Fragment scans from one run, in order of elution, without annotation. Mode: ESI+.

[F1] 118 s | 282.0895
# m/z	Abundance
84.9473	2
93.0530	2
108.0444	20
109.0478	11
124.0871	29
125.0906	34
137.1263	2
158.0067	25
159.0103	19
195.7767	2
205.0474	2
206.0391	55
207.0430	51
214.1161	10
282.0904	100

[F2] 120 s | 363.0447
# m/z	Abundance
84.9601	4
128.8282	3
180.0449	5
208.0395	17
226.0506	14
240.9711	3
303.0755	6
317.0359	4
335.0481	27
353.0594	100
363.0441	48

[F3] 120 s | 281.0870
# m/z	Abundance
92.0496	5
95.0604	2
108.0445	28
109.0478	3
122.0714	5
124.0871	59
125.0908	6
156.0117	2
157.0152	4
158.0070	41
204.0440	7
205.0471	11
206.0393	100
213.1138	9
281.0873	92

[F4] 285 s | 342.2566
# m/z	Abundance
136.0619	100
137.0661	60
138.0609	3
138.0687	7
342.2545	16

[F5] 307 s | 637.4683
# m/z	Abundance
86.0965	100
171.1491	26
185.1649	50
199.1444	54
199.1808	37
213.1602	97
227.1757	58
239.2129	10
253.2271	7
267.2066	36
281.2224	31
298.2136	30
312.2285	57
326.2437	42
380.2915	22
383.3011	10
411.2943	13
425.3121	38
479.3590	11
524.3828	31
538.3977	12
637.4639	32

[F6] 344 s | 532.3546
# m/z	Abundance
81.0702	4
93.0696	3
95.0857	7
109.1017	3
119.0854	2
145.1011	2
147.1173	3
254.8679	2
263.0467	29
319.1095	42
375.1723	100
431.2344	46
487.2995	31
509.5747	2
532.3561	23

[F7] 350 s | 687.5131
# m/z	Abundance
81.0703	3
85.0660	2
87.0443	4
95.0856	4
97.0649	3
99.0807	4
101.0601	13
103.0754	100
109.1013	4
115.0754	10
117.0910	47
157.1227	4
161.1173	36
175.1330	16
219.1596	6
233.1752	12
301.1640	3
330.8958	3
362.1977	3
373.3123	3
575.4974	4

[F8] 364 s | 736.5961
# m/z	Abundance
86.0966	100
132.1016	4
199.1809	11
200.1649	4
227.1757	7
245.1862	30
447.3944	14
475.3901	15
493.3995	3
606.4856	4

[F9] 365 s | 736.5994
# m/z	Abundance
86.0966	100
109.1015	4
125.8893	4
133.1013	4
199.1806	9
227.1772	5
245.1854	49
447.3935	6
475.3903	23
552.5216	4

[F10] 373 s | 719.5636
# m/z	Abundance
86.0965	100
185.1651	10
213.1598	6
217.1553	41
236.9280	5
295.0150	6
315.9870	5
332.1591	5
349.1757	5
447.1985	5
475.4269	30
503.4214	22
685.9705	6

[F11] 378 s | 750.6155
# m/z	Abundance
81.0701	2
86.0965	100
127.1230	2
132.1022	5
185.1651	15
186.1497	2
199.1808	3
213.1593	9
231.1704	48
346.3468	2
475.4254	20
503.4210	24
620.4994	5

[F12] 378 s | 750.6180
# m/z	Abundance
86.0966	100
132.1022	4
155.1175	2
185.1648	15
213.1592	12
231.1705	56
475.4262	18
503.4194	26
520.4473	2
521.4332	8
574.4947	2
620.4994	9
740.1827	2

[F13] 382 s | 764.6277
# m/z	Abundance
86.0966	100
132.1020	2
199.1807	11
200.1655	3
227.1757	9
245.1862	28
475.4257	14
503.4200	13
634.5137	4

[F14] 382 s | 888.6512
# m/z	Abundance
79.0547	3
81.0699	4
83.0857	3
89.0923	2
95.0857	3
97.1012	17
109.1007	2
125.0962	100
143.1068	55
191.1801	2
243.1749	2
267.1960	8
285.2050	2
319.2292	2
536.9758	2
562.3456	2
835.6211	4

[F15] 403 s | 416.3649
# m/z	Abundance
122.0725	6
123.0802	4
150.0678	25
151.0755	100
152.0834	11
164.0830	6
177.0910	6
191.1068	30
416.3649	86

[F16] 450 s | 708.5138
# m/z	Abundance
134.9818	15
184.9005	3
327.0779	11
340.0031	3
383.1405	28
406.4104	3
439.2029	53
495.2663	100
551.3303	57
596.4722	14
607.3923	57
663.4562	39

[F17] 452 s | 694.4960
# m/z	Abundance
327.0779	14
383.1401	37
439.2033	57
495.2662	100
495.3393	3
551.3280	37
607.3914	38
663.4555	22

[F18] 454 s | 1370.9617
# m/z	Abundance
327.0773	7
383.1414	22
384.1451	8
439.2025	52
440.2079	21
495.2660	100
496.2704	52
551.3285	53
552.3313	32
607.3926	32
608.3947	33
663.4545	59
664.4560	54
708.5108	2
995.8456	2
1002.2966	2
1019.0092	2

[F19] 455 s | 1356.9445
# m/z	Abundance
91.9143	8
115.9819	5
327.0775	6
368.9131	5
383.1406	24
384.1479	8
439.2032	64
440.2076	25
495.2662	100
496.2698	50
505.0188	5
551.3297	47
552.3295	31
607.3904	53
608.3972	40
663.4539	65
664.4578	53
907.4141	7

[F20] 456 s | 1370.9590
# m/z	Abundance
327.0786	8
383.1404	21
384.1449	8
439.2034	55
440.2079	19
495.2660	100
496.2692	49
551.3284	42
552.3322	29
607.3914	46
608.3950	41
663.4545	64
664.4573	66
708.5143	2
709.5147	2

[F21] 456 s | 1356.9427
# m/z	Abundance
91.9079	4
225.1707	3
327.0761	4
338.7176	3
383.1421	23
439.2030	42
461.4091	3
483.8556	4
484.4857	4
495.2659	100
551.3288	42
607.3911	57
624.6351	3
663.4536	63
1249.7239	4

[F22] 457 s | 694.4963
# m/z	Abundance
327.0782	15
383.1412	29
439.2034	55
495.2665	100
551.3292	45
607.3917	49
663.4542	30

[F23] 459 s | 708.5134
# m/z	Abundance
134.9819	7
327.0786	13
383.1409	33
439.2036	61
495.2664	100
551.3290	54
596.4744	5
607.3914	60
663.4551	41

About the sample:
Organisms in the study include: Pseudomonas, Bacillus, Melon
MS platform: Q Exactive
This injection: treatment: Pseudomonas 1606 and 3610 together; material: soil
Title: bacterized plants
Keywords: Bacterized plants
